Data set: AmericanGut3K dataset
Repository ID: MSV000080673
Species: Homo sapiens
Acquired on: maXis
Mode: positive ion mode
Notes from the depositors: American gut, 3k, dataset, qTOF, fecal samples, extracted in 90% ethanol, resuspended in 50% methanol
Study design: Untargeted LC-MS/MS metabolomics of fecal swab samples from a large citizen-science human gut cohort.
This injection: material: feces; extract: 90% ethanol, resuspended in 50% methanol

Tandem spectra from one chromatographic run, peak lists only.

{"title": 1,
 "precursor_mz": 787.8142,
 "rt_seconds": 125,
 "m_z": [121.0274,126.0523,138.0511,167.0347,186.0768,199.0733,201.1215,204.0829,214.0698,232.0826,238.0717,274.0912,275.0921,292.1028,293.0992,314.0834,399.1855,476.1358,495.1737,517.2829,605.3122,609.2956,627.2908,628.3128,642.2680,642.7675,759.3419,787.8192],
 "abundance": [1428,714,847,1276,949,663,663,1255,745,878,643,9999,969,4428,724,2296,1266,2744,806,755,1214,714,2020,673,2776,1938,704,4785]}

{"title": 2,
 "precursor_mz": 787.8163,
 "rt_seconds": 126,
 "m_z": [166.0495,167.0319,184.0609,196.0634,197.0426,204.0849,214.0759,229.1230,232.0798,267.0616,274.0923,275.0891,292.0990,293.1019,314.0818,476.1302,516.2659,556.2609,557.2627,561.7370,602.2759,605.3097,627.3039,642.2233,642.2712,642.7734,718.3286,787.8139],
 "abundance": [856,2197,1034,1179,1874,3247,969,1034,1454,792,9999,1503,5703,1050,2505,921,953,1082,953,1001,840,3054,3488,937,2262,2505,824,6625]}

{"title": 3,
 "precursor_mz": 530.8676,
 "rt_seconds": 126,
 "m_z": [138.0527,167.0381,178.1292,186.0790,197.0449,216.0582,221.1347,230.1399,232.0848,234.1202,235.1240,274.0905,278.9508,292.1002,423.6690,424.1811,424.6785,433.8332,461.2794,470.1543,492.2420,493.2473,504.3159,504.7017,505.2036,506.1915,511.2568,528.2620],
 "abundance": [1728,2153,1304,2125,1218,1388,1246,1246,1304,2209,1784,8808,1218,9999,3711,1615,1728,6601,1274,1218,2492,1274,1587,3938,3174,1926,1728,8896]}

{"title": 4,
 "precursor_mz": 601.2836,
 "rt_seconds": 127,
 "m_z": [129.0632,129.1038,130.0839,133.0581,147.1154,173.0882,186.0823,197.1278,198.1363,216.1325,226.1233,231.0579,233.1570,244.1284,245.1074,262.1409,263.1360,264.1429,274.0938,293.0621,331.1570,360.1549,361.1448,376.1858,377.1717,378.0954,544.1908,601.2820],
 "abundance": [272,597,693,213,427,257,267,1440,213,199,538,388,242,538,402,2739,383,199,601,325,291,242,276,228,713,223,199,9999]}

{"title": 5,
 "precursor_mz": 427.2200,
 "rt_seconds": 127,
 "m_z": [137.0674,153.0884,153.1064,162.1027,163.0901,178.0963,181.0990,190.0934,206.0897,208.1064,209.1150,218.1251,220.1068,238.1186,246.1272,247.1300,248.1099,265.1381,266.1131,274.1141,292.1264,293.1320,310.1399,311.1449,312.1484,326.1699,383.1928,427.2178],
 "abundance": [399,208,399,203,289,243,289,671,243,602,324,341,243,394,1013,295,237,278,1262,428,561,382,2148,735,243,324,220,9999]}

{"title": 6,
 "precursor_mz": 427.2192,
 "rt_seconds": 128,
 "m_z": [111.1023,137.0698,162.1036,163.0861,179.1039,181.0952,184.0957,190.0952,206.0917,208.1082,218.0971,232.1084,238.1117,246.1235,248.1022,264.1280,266.1141,267.1220,292.1269,293.1278,310.1406,311.1445,353.1801,383.1985,407.2139,409.2032,425.2068,427.2176],
 "abundance": [234,234,468,395,256,501,245,735,323,1219,217,223,245,1365,496,690,1286,278,557,251,3569,663,668,317,228,234,245,9999]}

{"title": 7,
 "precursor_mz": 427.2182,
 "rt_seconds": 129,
 "m_z": [136.0758,157.0450,173.0946,190.0949,191.0957,195.0722,206.0859,208.1039,218.0909,220.1101,229.1097,236.0949,238.1159,246.1242,247.1265,264.1419,266.1135,281.1008,292.1334,302.2556,308.1608,310.1410,353.1650,353.1869,383.1938,411.1567,425.1890,427.2194],
 "abundance": [306,214,335,497,271,231,214,566,295,399,237,220,445,1190,347,641,1144,283,647,214,243,4118,220,283,277,283,277,9999]}

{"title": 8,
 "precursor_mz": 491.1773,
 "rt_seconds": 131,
 "m_z": [133.0599,155.0427,169.0272,185.0548,197.1288,202.0805,230.0780,231.0625,248.0868,253.0424,270.0708,290.1478,298.1060,316.1201,362.1299,369.1454,379.1547,380.1419,422.1723,448.1542,454.1926,455.1768,466.1588,472.2026,473.2053,477.1562,482.6577,491.1783],
 "abundance": [2593,1114,1250,1454,5742,1344,1717,4489,9584,2210,2942,2262,1394,1539,3427,2739,927,2705,2168,944,1479,1539,1301,9999,2771,2356,1174,5766]}

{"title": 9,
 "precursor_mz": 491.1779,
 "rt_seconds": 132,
 "m_z": [133.0598,155.0428,185.0571,197.1299,202.0802,230.0742,231.0628,248.0879,270.0686,290.1531,298.1055,316.1201,362.1264,369.1448,380.1436,405.1800,409.1653,425.1470,449.1645,454.1938,455.1686,466.1586,472.2033,473.2058,477.1584,482.6683,483.1672,491.1785],
 "abundance": [4482,879,1084,2959,781,1064,2041,7704,1719,1806,840,879,1367,1201,2646,1016,1299,1387,850,879,1279,1523,9999,1992,2802,967,1064,5839]}

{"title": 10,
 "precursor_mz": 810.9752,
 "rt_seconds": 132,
 "m_z": [126.0541,128.0700,133.0600,138.0537,146.0800,168.0623,170.0798,171.0827,186.0728,188.0918,189.0859,200.0544,204.0841,218.0628,248.0862,274.0909,292.0942,337.1454,405.1494,407.2165,421.1428,423.1583,472.2064,494.1854,495.1925,608.2346,609.2339,610.2341],
 "abundance": [1124,4204,571,3484,1413,1910,4643,908,815,9999,524,599,1620,1133,684,590,534,702,543,627,2293,1095,2566,1124,964,4841,1199,759]}

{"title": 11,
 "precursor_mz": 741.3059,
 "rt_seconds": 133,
 "m_z": [103.0408,121.0267,151.0408,167.0343,182.0446,186.0763,196.0593,197.0424,201.1218,204.0871,214.0677,229.1174,256.0792,274.0912,275.0917,292.1013,294.0985,306.1646,307.1698,316.1396,369.1878,472.2028,498.2546,515.2239,534.2772,535.2808,657.2368,737.3569],
 "abundance": [546,984,571,1282,595,1356,1373,1894,992,992,496,810,513,9999,1332,3466,488,455,438,513,463,496,984,587,1960,1332,943,1645]}

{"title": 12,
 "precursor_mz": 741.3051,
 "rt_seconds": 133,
 "m_z": [121.0269,126.0524,167.0325,189.0869,196.0632,197.0451,201.1236,204.0901,215.0538,219.1348,229.1156,256.0827,274.0910,275.0915,276.0967,292.1030,298.1385,306.1653,366.1428,399.1838,417.1964,454.1534,495.1834,534.2710,535.2750,657.2358,737.3604,738.3630],
 "abundance": [677,1196,1559,943,595,1373,895,738,1039,533,1319,936,9999,1525,608,6313,554,854,635,554,649,868,793,2844,690,724,923,684]}

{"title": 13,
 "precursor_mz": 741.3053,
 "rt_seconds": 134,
 "m_z": [121.0257,124.0756,167.0347,182.0446,189.0815,196.0609,197.0436,201.1210,204.0863,215.0549,219.1300,229.1183,256.0811,274.0907,275.0948,292.1012,293.1052,306.1671,366.1391,391.1641,399.1838,417.2003,514.7328,516.2542,534.2729,535.2833,657.2397,737.3639],
 "abundance": [545,501,1820,782,528,950,1715,835,1451,800,624,633,563,9999,1565,5468,782,642,466,475,633,519,792,563,3166,668,493,1091]}

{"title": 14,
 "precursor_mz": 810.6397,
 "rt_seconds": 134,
 "m_z": [78.9366,126.0550,128.0687,138.0536,139.0543,168.0634,170.0798,171.0828,182.0461,188.0905,189.0925,200.0560,204.0851,218.0647,256.0828,274.0922,292.1001,293.1147,338.1222,405.1515,421.1461,429.1835,472.2006,608.2321,608.7430,609.2469,610.2193,710.7748],
 "abundance": [628,1379,751,3711,1199,1872,5537,875,527,9999,785,1088,1816,1827,516,1514,942,504,504,998,1648,662,516,4035,538,1379,650,583]}

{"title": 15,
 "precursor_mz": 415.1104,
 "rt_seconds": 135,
 "m_z": [125.0157,162.1028,163.0320,163.1047,166.0608,179.0300,180.0578,189.0885,190.0971,191.1023,207.1204,221.0639,221.1485,222.0682,223.0750,255.0437,256.0575,257.0416,266.0567,282.0328,283.0457,284.0294,300.0519,300.1685,371.1246,377.1796,412.7029,415.1060],
 "abundance": [917,2455,785,1637,998,769,1277,1783,3894,2619,1129,835,867,4436,965,802,1113,1211,1374,3845,1064,1260,1129,818,1734,769,835,9999]}

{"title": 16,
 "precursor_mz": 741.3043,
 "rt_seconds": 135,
 "m_z": [121.0285,138.0536,167.0269,173.1331,186.0754,197.0453,204.0844,224.1332,229.1155,248.0897,274.0912,275.0920,292.1019,293.1005,302.0247,306.0923,399.1877,417.1978,494.1833,495.1846,514.7336,516.2617,534.2241,534.2833,535.2684,737.3602,738.3884,739.3507],
 "abundance": [1516,1147,984,697,922,1537,3791,820,2049,1066,9999,2500,5449,984,799,738,820,1004,1127,1700,1311,963,697,3647,2663,963,922,717]}

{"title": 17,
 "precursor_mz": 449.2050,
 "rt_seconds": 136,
 "m_z": [84.0817,86.0959,116.0783,126.0534,129.1071,130.0842,131.0916,144.0652,156.1070,168.0719,173.1268,183.0770,191.0839,212.1365,229.1494,231.0797,234.1312,245.1033,254.1469,272.1610,274.1765,275.1084,311.1720,348.1573,405.0978,405.1853,447.2175,449.2072],
 "abundance": [578,440,327,457,509,1112,595,500,327,362,379,612,474,440,379,759,629,362,379,1492,1388,534,353,595,336,1000,638,9999]}

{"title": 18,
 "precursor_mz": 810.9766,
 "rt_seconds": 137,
 "m_z": [126.0535,128.0692,138.0539,139.0593,146.0795,168.0641,169.0677,170.0798,171.0855,186.0763,188.0907,189.0952,200.0534,204.0872,206.1003,218.0650,274.0895,387.1385,405.1521,406.1543,421.1458,422.1405,423.1582,514.6974,608.2301,609.2355,748.9424,810.9750],
 "abundance": [1271,1824,3674,782,1243,2837,307,7934,319,903,9999,932,1174,1650,585,1133,637,347,738,303,2614,294,810,436,5117,1360,339,395]}

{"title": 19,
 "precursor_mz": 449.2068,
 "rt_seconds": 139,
 "m_z": [84.0409,85.0851,120.0792,129.1016,130.0830,133.0313,144.0676,144.0906,147.1133,155.1184,183.0779,185.0389,189.1182,218.0925,233.0679,254.1482,262.1462,263.1089,272.1608,273.1699,278.1341,301.1866,348.7037,361.3575,365.0095,405.1782,447.1938,449.2073],
 "abundance": [597,734,529,648,819,716,1604,580,802,699,580,563,682,580,546,1194,614,699,2115,580,597,939,597,665,529,990,1075,9999]}

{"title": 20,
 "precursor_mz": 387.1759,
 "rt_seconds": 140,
 "m_z": [86.0972,97.0244,100.0773,132.1017,146.0613,164.0703,192.0657,196.0622,197.1269,209.1297,210.1113,225.1272,243.1320,244.1361,251.1376,258.1345,271.1331,272.1367,275.1426,320.1495,321.1420,322.1410,339.1591,351.1554,368.1719,369.1678,385.2197,387.1749],
 "abundance": [1356,1816,1138,3020,1750,1182,4419,2209,4245,1291,1510,1598,9999,1422,1684,1291,1203,1050,1554,1050,3457,1510,2297,5380,1618,2429,1182,2275]}

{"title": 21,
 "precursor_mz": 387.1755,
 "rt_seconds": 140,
 "m_z": [86.0948,97.0276,132.0992,136.0397,144.0996,148.0754,178.0489,187.0845,192.0647,196.0600,197.1271,210.0728,210.1096,212.0540,243.1338,244.1355,251.1364,268.1732,270.1454,272.1610,321.1475,322.1508,333.1544,339.1612,351.1569,352.1686,369.1681,387.1725],
 "abundance": [1194,1761,2106,1457,1660,1053,5727,870,4331,5161,2732,1599,972,1012,9999,972,1620,1194,2085,1680,4292,1153,972,1943,4231,1498,2490,1922]}

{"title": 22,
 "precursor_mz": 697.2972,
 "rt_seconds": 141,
 "m_z": [121.0271,126.0547,138.0519,144.0665,167.0328,168.0625,179.0332,186.0772,196.0608,197.0443,200.1403,204.0865,214.0669,215.0516,219.1330,228.1342,256.0800,274.0913,275.0953,276.0981,292.1026,293.1035,329.1832,428.2490,446.2598,470.7182,649.3423,650.3466],
 "abundance": [958,1136,608,402,1731,460,457,788,467,1587,513,1672,663,785,1335,694,1206,9999,1050,467,5864,525,684,1114,2505,608,1546,442]}

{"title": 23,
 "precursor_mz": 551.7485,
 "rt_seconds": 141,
 "m_z": [121.0284,126.0561,164.1110,167.0328,184.0986,186.0750,197.0424,204.0856,212.1307,219.1372,228.1353,229.1544,230.1380,231.1372,274.0919,292.1034,307.1630,309.1807,337.1786,355.1836,373.1992,392.1923,446.2603,495.1724,517.2397,519.2440,535.2507,536.2579],
 "abundance": [1836,2561,3318,2722,1771,1771,2624,3044,1820,3413,2416,2319,5668,1852,9999,4057,6454,4282,2512,3091,1867,3962,5620,2158,6572,1659,4638,2946]}

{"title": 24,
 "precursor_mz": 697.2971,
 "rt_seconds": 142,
 "m_z": [121.0275,126.0543,138.0536,167.0324,179.0343,186.0756,196.0601,197.0437,204.0848,214.0702,219.1322,228.1344,256.0787,274.0912,275.0948,292.1020,293.1043,315.1646,329.1802,428.2478,446.2612,447.2669,470.7241,471.2229,495.1839,649.3407,650.3384,657.2404],
 "abundance": [773,553,485,1047,337,502,310,1311,756,328,558,785,530,9999,1313,6625,1003,374,517,652,2536,493,570,457,678,1953,480,340]}

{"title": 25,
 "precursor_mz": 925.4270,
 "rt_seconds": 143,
 "m_z": [126.0538,138.0525,144.0634,168.0641,186.0744,187.0771,203.1008,204.0856,205.0905,217.1163,218.1237,231.0959,232.1016,293.1009,330.1989,331.2038,344.1844,366.1400,367.1470,441.2407,547.2595,560.2948,561.2958,709.3079,763.3719,764.3750,922.0168,925.4269],
 "abundance": [592,1221,970,688,3064,378,895,3874,570,9999,698,2649,363,378,1306,570,1167,5507,634,565,426,4887,1130,1045,1322,538,363,6616]}

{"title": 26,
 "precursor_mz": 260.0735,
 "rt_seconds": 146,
 "m_z": [130.0652,133.0076,135.0043,153.0624,161.0072,169.0377,172.0218,173.0314,174.0360,175.0544,175.0681,175.0843,180.0823,181.0854,203.0793,212.0524,214.0687,216.0770,219.0361,242.0628,243.0688,245.0948,260.0722],
 "abundance": [78,536,50,57,56,52,63,340,261,52,63,64,53,54,149,74,146,114,82,1084,123,95,9999]}

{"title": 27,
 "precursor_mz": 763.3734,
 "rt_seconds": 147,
 "m_z": [150.9942,168.0661,186.0744,189.0811,203.1019,204.0859,206.1219,217.1178,218.1182,231.0994,235.1393,274.0898,275.0960,292.1030,330.2101,344.1799,345.1758,378.2031,408.2182,462.2442,467.2352,540.2448,547.2642,548.2734,560.2904,561.3001,701.2586,763.3761],
 "abundance": [608,1242,1138,776,1048,1151,556,9999,1074,3427,776,1565,569,1048,595,1423,582,892,737,2031,569,569,1759,776,4191,1100,504,3996]}

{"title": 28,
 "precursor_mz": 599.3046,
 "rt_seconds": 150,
 "m_z": [141.1024,169.0974,211.1069,212.1111,282.1437,300.1539,301.1593,302.1573],
 "abundance": [1372,641,6493,656,373,9999,1782,386]}

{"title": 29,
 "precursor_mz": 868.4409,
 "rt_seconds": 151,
 "m_z": [164.1091,168.1018,186.1114,196.1337,213.1248,229.1659,230.1381,240.1274,245.1840,246.1926,274.0890,277.1888,322.1370,323.1963,324.1996,335.1962,353.2091,355.2142,371.2142,372.2220,389.2268,533.2726,534.2717,551.2826,552.2935,569.2914,570.2958,571.2921],
 "abundance": [417,251,307,2247,251,255,554,325,1467,292,281,236,296,6210,1316,359,1108,443,1981,329,1504,3423,890,964,392,9999,3059,554]}

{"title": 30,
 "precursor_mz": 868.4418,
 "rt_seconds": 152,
 "m_z": [164.1045,168.0677,194.1193,196.1344,204.0855,212.1304,229.1576,230.1418,245.1842,246.1807,277.1848,323.1961,324.2005,353.2050,354.2125,371.2183,372.2215,389.2277,390.2288,533.2680,534.2682,535.2690,551.2808,552.2834,569.2897,570.2973,571.3076,638.2626],
 "abundance": [519,304,310,1968,304,411,285,386,981,449,608,8251,861,2392,399,1518,500,1816,323,3247,1146,500,2309,886,9999,2386,937,373]}

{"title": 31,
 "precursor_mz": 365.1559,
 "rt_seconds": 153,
 "m_z": [134.0957,305.1547,306.1584,363.1009,363.1619,365.1577],
 "abundance": [281,1100,266,424,9999,8002]}

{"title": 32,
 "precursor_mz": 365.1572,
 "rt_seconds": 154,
 "m_z": [305.1556,363.1616,365.1562],
 "abundance": [981,9999,1876]}

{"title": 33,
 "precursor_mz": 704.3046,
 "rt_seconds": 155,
 "m_z": [86.0961,121.0277,126.0570,138.0516,167.0335,172.0640,182.0475,196.0601,197.0443,204.0860,214.0687,215.0539,216.0983,228.1337,232.0768,233.1481,274.0912,275.0935,292.1026,293.1038,329.1777,330.1698,442.2659,443.2679,460.2762,461.2899,495.1851,663.3537],
 "abundance": [530,1162,754,881,1915,504,466,1009,1557,1124,453,638,894,907,754,1073,9999,1520,5722,1258,1500,472,626,460,2095,453,785,926]}

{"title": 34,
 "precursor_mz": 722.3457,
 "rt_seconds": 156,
 "m_z": [182.0777,203.1022,217.1179,218.1000,231.0957,267.0975,277.0798,281.1129,295.0901,309.1066,311.1233,329.1315,330.2002,339.1161,347.1457,357.1270,375.1411,408.1758,422.1938,452.2028,470.2087,488.2189,506.2318,638.2944,668.3157,704.3355,705.3394,722.3459],
 "abundance": [820,831,9999,2071,901,987,846,2427,1009,1499,2502,890,1483,3366,1089,2773,2281,879,2185,2071,1138,1257,1014,1171,2136,7431,3220,9608]}

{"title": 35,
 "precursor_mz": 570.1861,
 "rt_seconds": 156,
 "m_z": [106.0636,115.0868,160.0410,164.1059,174.0564,175.0850,196.1330,210.1113,212.1278,230.1359,245.1846,277.1918,292.1282,307.1129,323.1957,324.1365,324.1999,353.2058,371.2181,389.2276,454.2172,482.2043,508.1858,533.2719,534.2744,551.2787,552.2820,570.1827],
 "abundance": [752,699,651,1869,561,450,1345,637,598,1605,1721,542,1152,643,9999,2812,1994,1867,1698,1039,542,1202,796,3457,886,2680,833,775]}

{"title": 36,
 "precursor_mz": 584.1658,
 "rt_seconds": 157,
 "m_z": [106.0648,107.0678,129.0654,130.0500,147.0754,151.0825,160.0418,174.0560,175.0840,191.0831,201.0670,278.1133,279.1164,306.1080,307.1133,324.1370,325.1389,333.0885,350.1151,369.1268,407.1902,468.1926,496.1881,497.1861,522.1646,540.1757,566.1663,584.1696],
 "abundance": [7250,911,6469,985,1518,854,1551,2348,2373,1371,1232,3242,1617,4541,2595,9999,2496,2619,2340,878,1699,1445,3488,969,1059,1240,1100,2340]}

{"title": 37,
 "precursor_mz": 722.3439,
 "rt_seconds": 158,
 "m_z": [138.0525,185.0917,199.1055,213.1228,217.1178,218.1010,218.1216,274.0907,275.0941,281.1125,292.1060,293.1098,311.1200,330.2043,339.1170,340.1190,357.1238,375.1398,422.1943,452.2101,470.2152,506.2292,639.3099,668.3217,702.3236,704.3366,705.3320,722.3502],
 "abundance": [828,1148,761,1068,9999,1041,1749,975,1028,1736,1215,694,2055,1121,868,774,1896,2456,895,734,734,921,788,1268,734,5912,3178,7621]}

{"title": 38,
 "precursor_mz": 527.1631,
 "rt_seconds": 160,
 "m_z": [106.0644,128.0523,147.0909,160.0420,174.0577,175.0863,189.0686,191.0840,209.0914,220.1073,248.1018,259.0707,264.0973,279.1159,292.0917,307.1105,324.1371,325.1398,326.1349,333.0901,350.1163,367.1244,368.1271,438.1802,482.1705,483.1732,508.1495,527.1626],
 "abundance": [2939,1032,695,1209,2258,1179,828,1354,834,1055,1368,679,1622,637,2024,2066,9999,1771,640,2524,1633,624,1194,1167,4128,992,1307,887]}

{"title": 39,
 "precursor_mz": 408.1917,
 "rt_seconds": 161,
 "m_z": [149.0695,151.0842,160.0423,164.1086,173.0721,189.0679,191.0852,199.0068,209.0896,212.1294,230.1345,252.1012,307.1122,323.1967,324.1376,333.0827,349.1837,350.1906,351.1839,367.1415,371.2164,389.2237,393.1245,406.1517,408.1935],
 "abundance": [382,333,823,441,441,306,532,306,339,511,366,323,484,1274,1065,494,5747,919,414,876,677,393,624,898,9999]}

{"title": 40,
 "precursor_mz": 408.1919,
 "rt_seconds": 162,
 "m_z": [106.0667,128.0541,156.0627,174.0620,175.0892,189.0692,230.1343,235.0704,271.2082,279.1190,293.1604,307.1076,323.1953,324.1385,324.1997,333.0927,340.3115,349.1843,350.1224,350.1869,353.2068,367.1408,371.2132,393.1172,408.1919],
 "abundance": [294,367,404,598,273,278,441,383,262,273,467,388,325,1763,503,519,273,5786,409,887,257,530,1023,477,9999]}

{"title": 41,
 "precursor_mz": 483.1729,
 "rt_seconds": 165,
 "m_z": [106.0645,128.0519,130.0657,132.0803,134.0594,147.0912,151.0864,160.0429,174.0577,175.0853,189.0682,191.0832,216.0832,220.1071,248.1036,261.1064,262.0883,264.0955,279.1166,307.1109,324.1374,325.1395,326.1348,350.1148,410.1822,438.1812,439.1815,483.1735],
 "abundance": [2944,1606,392,456,585,1021,687,1120,3171,1647,961,1698,386,928,995,546,390,1162,991,3049,9999,1827,543,1672,394,1323,426,1958]}

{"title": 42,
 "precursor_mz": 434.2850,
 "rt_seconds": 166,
 "m_z": [89.0592,133.0852,134.0888,177.1111,221.1368,265.1635,327.2005,371.2263,415.2538,416.2567,417.2591,432.2798],
 "abundance": [3801,3874,248,2008,609,233,314,275,9999,2126,579,3506]}

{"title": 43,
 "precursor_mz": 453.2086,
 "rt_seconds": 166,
 "m_z": [160.0415,174.0535,175.0964,184.0592,188.0348,207.0555,213.1223,217.0377,231.0601,237.1382,258.0789,275.0687,277.0675,279.1176,305.1787,374.1855,386.2373,390.1687,391.1396,393.2113,394.2159,406.1084,435.1404,435.2661,436.1423,450.2356,451.2127,453.2092],
 "abundance": [402,125,159,165,112,125,159,168,377,131,156,340,424,134,128,246,150,146,788,692,196,234,274,281,165,190,4023,9999]}

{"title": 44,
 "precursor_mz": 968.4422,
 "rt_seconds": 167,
 "m_z": [117.1030,143.0806,151.0811,160.0420,174.0582,175.0849,209.0799,248.1342,256.0817,262.0901,276.1324,307.1140,320.1212,324.1378,325.1421,326.1399,333.0902,350.1158,415.2496,438.2198,466.2115,510.1972,552.1725,553.2044,554.1369,554.1932,555.1949,556.1853],
 "abundance": [591,500,373,478,1218,359,401,950,373,373,1365,781,429,3842,373,584,598,1140,521,584,732,901,521,450,464,9999,1985,893]}

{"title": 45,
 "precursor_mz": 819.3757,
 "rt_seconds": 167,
 "m_z": [126.0549,144.0626,150.0615,167.0328,179.0320,186.0771,196.0621,197.0409,204.0859,216.1321,219.1502,274.0938,275.0953,292.0990,312.2020,324.1404,444.2465,528.2826,554.1886,575.3547,576.3589,592.8040,593.3043,673.8300,674.3265,686.3796,690.4083,819.3796],
 "abundance": [932,1138,847,1344,1440,1307,1186,1258,1126,2541,1271,9999,1852,6259,896,1126,2773,1126,1162,1780,1150,1126,884,2131,2070,1393,2009,1683]}

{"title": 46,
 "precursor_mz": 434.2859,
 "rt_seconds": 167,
 "m_z": [89.0590,133.0850,134.0890,177.1109,221.1369,265.1638,327.1996,371.2268,415.2537,416.2568,417.2601,432.2805],
 "abundance": [2553,3220,286,2013,658,257,300,345,9999,2207,453,3203]}

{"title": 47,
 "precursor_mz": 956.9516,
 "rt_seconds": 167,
 "m_z": [167.0345,182.0421,196.0601,197.0435,204.0865,211.1435,214.0701,215.0542,215.1365,216.1403,274.0922,275.0951,292.1023,293.1031,308.1955,324.1363,454.1448,495.1876,511.2041,584.8394,638.3472,657.2470,730.3680,730.8819,751.4353,752.4318,852.4885,853.4601],
 "abundance": [1112,505,840,1500,1788,1493,614,902,933,544,9999,715,7455,1260,560,529,645,653,513,824,1189,536,684,560,1019,653,1034,552]}

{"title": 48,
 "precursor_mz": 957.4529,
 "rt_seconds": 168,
 "m_z": [121.0285,126.0539,144.0652,167.0338,179.0343,183.1475,186.0779,196.0593,197.0433,204.0865,215.1371,256.0822,274.0925,275.0959,292.1031,293.1050,308.1956,454.1523,495.1793,537.3076,584.8282,585.3250,657.2293,730.3806,730.8729,751.4344,811.4071,948.3433],
 "abundance": [812,604,476,1300,443,489,464,542,1359,679,878,708,9999,894,6010,1114,729,782,662,460,592,720,965,1221,807,435,427,538]}

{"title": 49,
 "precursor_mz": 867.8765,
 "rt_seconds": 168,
 "m_z": [121.0281,167.0350,171.1136,178.0507,179.0388,181.0963,182.0421,196.0584,197.0469,199.1065,204.0914,215.0708,217.1149,256.0850,274.0906,275.0938,292.1007,293.1070,312.1935,444.2485,496.2611,536.3073,545.2987,546.2917,787.4173,788.4219,789.4370,865.1848],
 "abundance": [698,797,804,468,745,1238,665,514,599,632,797,468,468,757,9999,1278,7148,520,540,593,533,580,1396,659,1061,909,593,461]}

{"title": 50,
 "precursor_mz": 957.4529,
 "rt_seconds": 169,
 "m_z": [121.0284,144.0631,167.0326,179.0329,183.1476,184.0599,197.0411,204.0834,211.1444,214.0734,215.1393,230.1134,256.0830,274.0916,275.0934,292.1008,293.1064,366.1400,454.1474,495.1818,537.2986,584.8291,585.3262,657.2451,665.8616,730.3687,730.8796,751.4421],
 "abundance": [496,521,1132,551,923,462,1162,1594,630,501,844,442,630,9999,1698,6659,1415,516,909,665,586,819,685,626,472,472,655,944]}

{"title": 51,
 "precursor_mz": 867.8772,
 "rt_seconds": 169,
 "m_z": [121.0270,126.0533,167.0357,171.1117,181.0974,186.0772,197.0445,199.1091,204.0858,215.0510,256.0783,274.0914,275.0904,292.1025,293.1033,294.1117,294.1782,312.1949,366.1428,444.2515,445.2432,495.7627,496.2494,545.2957,546.2778,641.2983,787.4164,788.4296],
 "abundance": [744,695,1212,865,893,1063,1226,985,957,560,716,9999,489,6762,822,503,503,532,638,900,709,666,567,1439,609,482,1665,773]}
